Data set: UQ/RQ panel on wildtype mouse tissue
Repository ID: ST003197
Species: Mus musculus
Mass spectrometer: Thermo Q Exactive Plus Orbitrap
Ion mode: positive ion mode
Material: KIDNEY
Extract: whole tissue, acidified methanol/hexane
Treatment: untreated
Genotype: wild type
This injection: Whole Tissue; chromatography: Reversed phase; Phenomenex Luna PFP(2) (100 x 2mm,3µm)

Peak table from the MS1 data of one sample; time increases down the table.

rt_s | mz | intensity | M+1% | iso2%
349 | 804.712 | 9.8e4 | 52 | 24
349 | 963.749 | 6.9e4 | - | -
349 | 932.799 | 6.7e4 | - | -
349 | 859.738 | 6.0e4 | - | -
349 | 883.756 | 1.2e5 | 49 | -
349 | 852.650 | 9.8e4 | - | -
349 | 810.671 | 9.7e4 | - | -
350 | 935.764 | 1.9e5 | 60 | -
350 | 955.735 | 1.0e5 | - | -
350 | 708.508 | 2.8e5 | 55 | -
350 | 993.711 | 1.5e5 | 69 | 30
350 | 983.674 | 1.3e5 | 76 | 60
352 | 889.667 | 2.7e5 | 45 | -
352 | 796.658 | 1.4e5 | - | -
352 | 934.769 | 1.2e5 | - | -
353 | 934.787 | 1.3e5 | - | -
354 | 636.667 | 9.9e4 | 62 | -
354 | 930.704 | 6.0e4 | - | -
354 | 908.759 | 1.8e5 | - | -
354 | 808.576 | 6.2e4 | - | -
355 | 959.677 | 1.9e5 | 77 | -
355 | 784.606 | 9.4e4 | 73 | -
355 | 674.429 | 6.2e4 | 57 | -
355 | 883.739 | 1.9e5 | 52 | -
355 | 901.430 | 7.8e4 | - | -
356 | 603.533 | 2.7e5 | 40 | -
356 | 881.751 | 1.7e5 | - | -
356 | 794.646 | 1.5e5 | - | -
356 | 901.353 | 1.2e5 | 53 | -
356 | 902.094 | 1.1e5 | 65 | -
356 | 765.525 | 1.1e5 | - | -
356 | 902.022 | 8.5e4 | 67 | -
356 | 906.750 | 8.5e4 | - | -
356 | 600.509 | 2.3e5 | - | -
356 | 959.680 | 1.8e5 | - | -
356 | 908.204 | 7.1e4 | 66 | -
356 | 649.437 | 5.8e4 | 31 | -
357 | 920.684 | 2.4e5 | - | -
357 | 807.570 | 1.6e5 | - | -
358 | 827.714 | 2.8e5 | 55 | 17
358 | 601.519 | 2.2e5 | 46 | -
358 | 905.741 | 2.1e5 | - | -
358 | 826.689 | 1.6e5 | - | -
358 | 711.528 | 1.6e5 | - | -
358 | 752.554 | 1.3e5 | - | -
358 | 894.818 | 1.2e5 | - | -
358 | 961.669 | 1.1e5 | - | -
358 | 882.184 | 8.1e4 | 59 | -
358 | 652.665 | 7.5e4 | - | -
358 | 895.196 | 6.7e4 | 78 | -
358 | 605.546 | 5.8e4 | - | -
358 | 764.522 | 2.0e5 | - | -
358 | 744.556 | 8.8e4 | - | -
358 | 971.712 | 7.2e4 | - | -
358 | 875.427 | 6.5e4 | - | -
358 | 889.688 | 6.4e4 | - | -
359 | 801.705 | 9.9e4 | - | -
359 | 875.355 | 8.8e4 | - | -
359 | 777.560 | 7.3e4 | 51 | -
359 | 710.524 | 2.7e5 | - | -
359 | 685.414 | 2.3e5 | - | -
359 | 712.533 | 9.9e4 | - | -
359 | 876.061 | 8.1e4 | - | -
359 | 788.518 | 7.5e4 | 56 | -
359 | 875.993 | 7.0e4 | - | -
360 | 935.661 | 7.8e4 | - | -
360 | 934.648 | 7.4e4 | - | -
361 | 766.691 | 2.3e5 | 54 | 14
361 | 894.672 | 2.2e5 | - | -
362 | 951.792 | 2.2e5 | 65 | -
362 | 874.766 | 2.1e5 | - | -
362 | 787.621 | 1.7e5 | - | -
362 | 933.654 | 1.4e5 | - | -
362 | 612.560 | 1.2e5 | - | -
362 | 788.645 | 8.9e4 | - | -
362 | 934.676 | 7.5e4 | - | -
362 | 716.540 | 7.0e4 | - | -
362 | 685.522 | 1.5e5 | - | -
362 | 883.737 | 1.3e5 | - | -
362 | 794.650 | 1.0e5 | - | -
362 | 908.784 | 9.1e4 | - | -
362 | 828.553 | 7.2e4 | - | -
362 | 965.760 | 7.0e4 | 70 | -
363 | 940.746 | 2.4e5 | 89 | -
363 | 965.747 | 7.6e4 | - | -
363 | 978.748 | 6.0e4 | - | -
364 | 841.681 | 2.5e5 | 54 | -
364 | 950.803 | 2.1e5 | - | -
364 | 947.759 | 1.1e5 | - | -
364 | 908.757 | 7.4e4 | - | -
364 | 938.738 | 7.1e4 | - | -
365 | 957.763 | 6.9e4 | - | -
365 | 613.562 | 6.0e4 | 18 | -
365 | 920.833 | 5.8e4 | - | -
365 | 666.608 | 1.0e5 | - | -
366 | 974.820 | 1.2e5 | 76 | 40
366 | 815.671 | 7.5e4 | 52 | -
367 | 995.730 | 1.5e5 | 70 | 28
367 | 686.437 | 1.8e5 | - | -
367 | 794.506 | 8.4e4 | - | -
368 | 931.742 | 1.8e5 | - | -
368 | 937.737 | 1.2e5 | - | -
370 | 915.737 | 2.6e5 | 61 | -
370 | 908.734 | 6.4e4 | - | -
370 | 933.692 | 6.0e4 | - | -
371 | 832.742 | 2.5e5 | 61 | -
372 | 853.666 | 2.3e5 | 59 | -
372 | 935.751 | 1.1e5 | 70 | -
372 | 910.763 | 1.1e5 | - | -
372 | 705.593 | 6.7e4 | 47 | -
372 | 827.651 | 1.2e5 | - | -
373 | 806.723 | 1.3e5 | 57 | 18
374 | 957.739 | 6.8e4 | - | -
374 | 785.669 | 1.0e5 | - | -
374 | 912.744 | 6.7e4 | - | -
375 | 985.690 | 8.7e4 | 79 | 73
375 | 947.719 | 7.7e4 | - | -
375 | 885.760 | 7.2e4 | - | -
375 | 965.784 | 6.6e4 | 68 | 78
375 | 937.776 | 1.2e5 | 64 | -
376 | 957.752 | 6.9e4 | - | -
377 | 914.750 | 1.2e5 | - | -
377 | 942.759 | 1.1e5 | - | -
377 | 636.588 | 8.3e4 | - | -
377 | 623.505 | 6.3e4 | 47 | -
378 | 911.764 | 1.6e5 | 66 | -
378 | 935.690 | 8.9e4 | - | -
379 | 961.687 | 1.5e5 | 75 | -
380 | 981.846 | 5.7e4 | - | -
380 | 904.112 | 1.0e5 | 67 | -
380 | 905.039 | 6.8e4 | - | -
380 | 676.443 | 6.6e4 | - | -
380 | 910.220 | 6.4e4 | 88 | -
380 | 904.366 | 6.3e4 | - | -
380 | 650.437 | 5.9e4 | - | -
381 | 897.205 | 7.8e4 | 81 | -
381 | 938.735 | 6.5e4 | - | -
381 | 760.588 | 6.0e4 | 67 | -
381 | 980.866 | 7.3e4 | 79 | -
382 | 926.807 | 2.8e5 | - | -
382 | 632.635 | 2.4e5 | 47 | 15
382 | 630.622 | 1.1e5 | - | -
382 | 652.648 | 6.1e4 | - | -
383 | 928.828 | 1.4e5 | - | -
383 | 647.460 | 9.5e4 | 52 | -
383 | 873.050 | 7.1e4 | - | -
384 | 648.631 | 6.9e4 | 47 | -
384 | 736.539 | 5.9e4 | - | -
384 | 954.859 | 1.3e5 | - | -
384 | 884.203 | 8.4e4 | 114 | -
384 | 605.546 | 6.5e4 | 43 | -
385 | 871.725 | 1.5e5 | - | -
385 | 878.003 | 1.2e5 | - | -
385 | 878.078 | 1.1e5 | - | -
385 | 852.047 | 6.3e4 | - | -
385 | 873.120 | 6.3e4 | - | -
386 | 829.727 | 2.7e5 | 58 | 18
386 | 871.199 | 8.8e4 | 70 | -
387 | 877.369 | 1.3e5 | - | -
387 | 877.442 | 1.1e5 | - | -
387 | 823.761 | 1.1e5 | - | -
387 | 912.733 | 7.0e4 | - | -
387 | 885.204 | 5.9e4 | - | -
387 | 872.417 | 5.8e4 | - | -
388 | 709.506 | 6.2e4 | - | -
388 | 870.699 | 1.6e5 | - | -
388 | 936.674 | 9.8e4 | 93 | -
389 | 927.762 | 2.1e5 | - | -
389 | 943.772 | 1.5e5 | 58 | -
389 | 928.748 | 1.3e5 | - | -
389 | 908.770 | 6.6e4 | - | -
390 | 952.819 | 1.2e5 | - | -
390 | 845.696 | 5.7e4 | - | -
390 | 610.576 | 2.5e5 | - | -
390 | 950.821 | 2.4e5 | - | -
390 | 935.684 | 1.5e5 | - | -
390 | 914.775 | 6.6e4 | - | -
390 | 752.538 | 6.1e4 | - | -
391 | 901.720 | 2.8e5 | - | -
391 | 941.754 | 1.8e5 | 62 | -
391 | 654.605 | 1.2e5 | 47 | -
391 | 916.743 | 1.0e5 | - | -
392 | 636.589 | 1.1e5 | - | -
392 | 953.787 | 1.0e5 | 71 | -
392 | 616.584 | 7.8e4 | - | -
392 | 885.696 | 6.4e4 | - | -
393 | 951.821 | 2.3e5 | - | -
393 | 927.750 | 2.2e5 | - | -
393 | 972.743 | 2.1e5 | - | -
393 | 902.721 | 1.8e5 | - | -
393 | 694.634 | 1.3e5 | 46 | -
393 | 773.660 | 8.9e4 | - | -
393 | 624.594 | 6.8e4 | - | -
393 | 611.580 | 1.1e5 | - | -
394 | 997.751 | 8.7e4 | 68 | -
395 | 981.787 | 2.8e5 | 68 | 28
395 | 936.687 | 6.2e4 | - | -
397 | 912.812 | 1.4e5 | - | -
397 | 935.706 | 1.1e5 | - | -
397 | 913.789 | 9.5e4 | - | -
398 | 664.624 | 1.5e5 | 55 | -
398 | 875.699 | 1.3e5 | - | -
399 | 933.726 | 2.8e5 | 62 | -
399 | 682.635 | 1.4e5 | 47 | 18
399 | 849.686 | 7.2e4 | - | -
399 | 953.768 | 6.9e4 | - | -
399 | 959.732 | 1.1e5 | 59 | -
399 | 949.696 | 8.2e4 | - | -
399 | 944.757 | 6.2e4 | - | -
399 | 815.671 | 5.8e4 | - | -
401 | 615.581 | 1.8e5 | - | -
401 | 842.690 | 1.2e5 | - | -
401 | 828.552 | 6.0e4 | - | -
402 | 698.657 | 9.5e4 | - | -
403 | 829.680 | 9.8e4 | 56 | 21
403 | 808.739 | 7.1e4 | 59 | 21
403 | 701.410 | 6.4e4 | 42 | -
404 | 652.629 | 6.7e4 | - | -
407 | 925.775 | 2.0e5 | - | -
407 | 913.727 | 6.5e4 | - | -
408 | 990.733 | 7.6e4 | - | -
409 | 963.714 | 1.7e5 | 77 | 53
410 | 912.718 | 7.3e4 | - | -
410 | 907.057 | 5.8e4 | - | -
410 | 906.129 | 9.0e4 | 73 | -
410 | 982.878 | 7.7e4 | - | -
410 | 906.251 | 6.1e4 | 72 | -
412 | 883.768 | 2.8e5 | 47 | -
412 | 905.380 | 9.4e4 | 65 | -
412 | 953.842 | 6.0e4 | - | -
412 | 786.620 | 7.0e4 | - | -
413 | 632.638 | 1.2e5 | 53 | -
413 | 956.873 | 9.2e4 | - | -
415 | 647.462 | 7.2e4 | - | -
415 | 930.866 | 8.0e4 | - | -
415 | 880.391 | 6.3e4 | - | -
416 | 930.831 | 7.8e4 | - | -
416 | 880.095 | 1.3e5 | 65 | -
416 | 880.023 | 1.2e5 | 52 | -
416 | 886.218 | 6.3e4 | 109 | -
419 | 913.731 | 6.6e4 | 78 | -
419 | 851.770 | 1.7e5 | - | -
419 | 873.734 | 9.4e4 | - | -
419 | 854.068 | 6.5e4 | 65 | -
419 | 952.841 | 6.5e4 | - | -
420 | 953.849 | 6.3e4 | - | -
421 | 983.812 | 6.1e4 | - | -
421 | 937.704 | 1.5e5 | 72 | 63
421 | 894.707 | 9.8e4 | - | -
423 | 929.752 | 7.3e4 | - | -
424 | 957.784 | 2.5e5 | 69 | -
425 | 825.694 | 8.1e4 | - | -
425 | 913.711 | 7.6e4 | - | -
425 | 851.706 | 1.7e5 | 67 | -
429 | 902.806 | 9.1e4 | - | -
430 | 937.723 | 1.6e5 | - | -
430 | 914.829 | 1.6e5 | 62 | 33
430 | 945.771 | 6.2e4 | - | -
432 | 873.781 | 6.1e4 | - | -
432 | 936.744 | 2.4e5 | - | -
432 | 961.745 | 1.3e5 | 71 | -
432 | 951.712 | 7.7e4 | - | -
433 | 626.661 | 6.2e4 | 49 | 16
434 | 913.718 | 7.3e4 | - | -
437 | 836.774 | 1.0e5 | 53 | 16
438 | 857.699 | 1.9e5 | 63 | 31
439 | 917.690 | 5.9e4 | 57 | -
441 | 911.743 | 9.0e4 | - | -
442 | 919.723 | 1.6e5 | - | -
445 | 965.723 | 1.3e5 | - | -
446 | 959.802 | 1.6e5 | 67 | -
446 | 911.793 | 1.2e5 | - | -
446 | 992.738 | 8.4e4 | 67 | 24
446 | 679.472 | 6.4e4 | - | -
446 | 991.740 | 6.1e4 | - | -
447 | 678.479 | 1.0e5 | - | -
448 | 908.069 | 5.7e4 | 60 | -
448 | 907.398 | 6.5e4 | 66 | -
449 | 908.147 | 6.4e4 | 67 | -
450 | 905.797 | 2.2e5 | - | -
450 | 967.727 | 7.8e4 | - | -
451 | 901.730 | 1.3e5 | - | -
451 | 885.780 | 1.2e5 | 30 | -
452 | 605.546 | 1.2e5 | 31 | 14
452 | 881.398 | 6.5e4 | 57 | -
453 | 601.525 | 9.0e4 | - | -
453 | 879.754 | 2.7e5 | - | -
453 | 882.116 | 6.1e4 | 73 | -
454 | 966.731 | 1.1e5 | - | -
454 | 881.473 | 6.2e4 | 53 | -
457 | 941.715 | 7.6e4 | - | -
457 | 939.720 | 1.3e5 | - | -
459 | 875.772 | 7.1e4 | - | -
459 | 937.727 | 6.7e4 | - | -
462 | 940.721 | 9.8e4 | - | -
467 | 900.756 | 1.3e5 | - | -
467 | 867.691 | 8.2e4 | 59 | -
467 | 904.754 | 8.3e4 | - | -
467 | 920.715 | 6.8e4 | - | -
472 | 893.704 | 1.5e5 | - | -
473 | 917.861 | 6.0e4 | - | -
473 | 937.757 | 2.8e5 | 64 | 48
473 | 877.731 | 1.4e5 | 62 | -
473 | 916.843 | 1.0e5 | - | -
475 | 890.821 | 1.5e5 | - | -
475 | 891.841 | 8.2e4 | - | -
475 | 963.758 | 7.5e4 | - | -
476 | 900.800 | 8.2e4 | - | -
481 | 922.742 | 1.7e5 | - | -
481 | 885.727 | 1.1e5 | - | -
481 | 869.730 | 2.2e5 | - | -
481 | 903.734 | 1.2e5 | - | -
482 | 870.741 | 1.4e5 | - | -
483 | 886.731 | 6.8e4 | - | -
484 | 878.715 | 8.8e4 | - | -
484 | 851.706 | 7.1e4 | - | -
486 | 877.719 | 1.3e5 | - | -
486 | 937.769 | 9.0e4 | - | -
488 | 904.746 | 5.9e4 | - | -
490 | 913.716 | 6.3e4 | - | -
490 | 900.798 | 6.4e4 | - | -
490 | 901.719 | 5.8e4 | - | -
491 | 911.775 | 1.1e5 | - | -
491 | 962.822 | 1.2e5 | - | -
492 | 961.822 | 1.8e5 | - | -
494 | 938.822 | 6.4e4 | - | -
494 | 954.778 | 6.7e4 | 55 | -
495 | 930.854 | 2.4e5 | 64 | -
495 | 932.871 | 7.0e4 | - | -
496 | 900.785 | 6.6e4 | - | -
498 | 979.785 | 5.9e4 | - | -
499 | 878.732 | 5.9e4 | - | -
499 | 928.767 | 1.5e5 | - | -
500 | 977.780 | 2.4e5 | - | -
500 | 679.482 | 6.5e4 | - | -
500 | 967.743 | 9.7e4 | 63 | -
500 | 681.485 | 8.9e4 | - | -
500 | 994.760 | 5.7e4 | - | -
501 | 680.481 | 1.6e5 | - | -
501 | 978.782 | 1.6e5 | - | -
501 | 605.548 | 5.9e4 | - | -
502 | 912.806 | 1.4e5 | - | -
502 | 906.837 | 1.4e5 | - | -
502 | 686.439 | 2.0e5 | - | -
502 | 929.766 | 6.1e4 | - | -
502 | 969.741 | 5.9e4 | - | -
506 | 937.819 | 6.6e4 | - | -
506 | 905.829 | 2.0e5 | - | -
508 | 885.792 | 1.3e5 | - | -
509 | 878.816 | 1.1e5 | - | -
511 | 906.769 | 7.4e4 | - | -
513 | 905.767 | 1.3e5 | - | -
517 | 911.782 | 7.8e4 | - | -
527 | 940.764 | 6.3e4 | 64 | -
531 | 911.729 | 5.8e4 | - | -
532 | 939.755 | 8.6e4 | - | -
536 | 910.803 | 6.2e4 | - | -
540 | 909.775 | 8.1e4 | - | -
541 | 911.710 | 7.0e4 | - | -
541 | 913.721 | 6.0e4 | - | -
545 | 909.773 | 7.3e4 | - | -
565 | 953.794 | 9.2e4 | 69 | -
565 | 937.839 | 1.1e5 | 64 | -
567 | 980.279 | 2.0e5 | 93 | 90
568 | 983.277 | 1.1e5 | 58 | -
572 | 911.721 | 5.8e4 | - | -
573 | 937.844 | 6.5e4 | - | -
573 | 786.480 | 5.8e4 | - | -
575 | 701.410 | 7.0e4 | - | -
579 | 786.480 | 6.0e4 | - | -
581 | 615.582 | 2.7e5 | 43 | 10
582 | 905.756 | 1.3e5 | - | -
582 | 786.501 | 2.8e5 | 49 | -
582 | 927.772 | 1.0e5 | - | -
582 | 874.787 | 1.4e5 | - | -
582 | 876.811 | 1.1e5 | - | -
582 | 902.810 | 1.0e5 | - | -
582 | 928.480 | 2.1e5 | - | -
582 | 929.496 | 1.3e5 | - | -
582 | 872.744 | 1.1e5 | 84 | -
582 | 859.440 | 2.0e5 | - | -
582 | 799.521 | 2.0e5 | - | -
582 | 799.005 | 1.9e5 | 67 | 63
582 | 797.480 | 1.9e5 | - | -
582 | 801.482 | 1.9e5 | - | -
582 | 814.641 | 1.8e5 | - | -
582 | 823.952 | 1.4e5 | - | -
582 | 818.483 | 1.4e5 | - | -
582 | 631.502 | 1.3e5 | 47 | -
582 | 809.464 | 1.2e5 | - | -
582 | 747.524 | 1.2e5 | - | -
582 | 947.508 | 1.2e5 | - | -
582 | 913.460 | 1.1e5 | - | -
582 | 696.498 | 9.8e4 | - | -
582 | 804.024 | 9.8e4 | - | -
582 | 900.791 | 9.5e4 | - | -
582 | 822.577 | 6.8e4 | - | -
582 | 989.377 | 6.7e4 | - | -
582 | 838.627 | 6.6e4 | - | -
582 | 911.735 | 6.3e4 | - | -
